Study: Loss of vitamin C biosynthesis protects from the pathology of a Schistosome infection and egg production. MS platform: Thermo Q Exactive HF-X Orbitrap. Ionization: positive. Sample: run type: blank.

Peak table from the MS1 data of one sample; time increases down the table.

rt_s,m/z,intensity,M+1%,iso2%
865,185.050,1.3e5,-,-
865,339.970,1.0e5,-,-
865,367.910,8.5e4,-,-
865,313.174,7.5e4,-,-
865,300.201,5.9e4,-,-
865,160.096,5.2e4,-,-
865,139.050,5.1e4,-,-
865,116.107,4.3e4,-,-
865,699.254,3.7e4,-,-
866,264.011,2.2e5,-,-
866,189.073,1.2e5,-,-
866,182.190,4.3e4,-,-
866,313.112,3.4e4,-,-
866,166.097,3.3e4,-,-
867,222.000,7.2e5,-,-
867,157.169,3.0e5,-,-
867,203.060,2.5e5,-,-
867,240.011,2.3e5,-,-
867,96.044,1.4e5,-,-
867,405.198,1.2e5,-,-
867,197.016,9.8e4,-,-
867,101.071,9.7e4,-,-
867,307.017,9.2e4,-,-
867,333.168,8.4e4,-,-
867,143.081,8.3e4,-,-
867,109.101,6.0e4,-,-
867,228.231,5.6e4,-,-
867,140.107,5.6e4,-,-
867,142.086,5.1e4,-,-
867,107.060,4.4e4,-,-
867,650.393,4.2e4,-,-
867,199.107,4.0e4,-,-
868,136.061,6.5e5,6,4
868,162.034,5.6e5,-,-
868,145.008,7.0e4,-,-
868,606.368,5.1e4,-,-
868,283.174,4.7e4,-,-
868,137.071,4.7e4,-,-
868,76.076,4.3e4,-,-
868,297.959,4.2e4,-,-
868,300.470,3.9e4,-,-
869,464.142,2.8e5,29,-
869,390.876,1.8e5,-,-
869,245.071,5.9e4,-,-
869,235.080,4.7e4,-,-
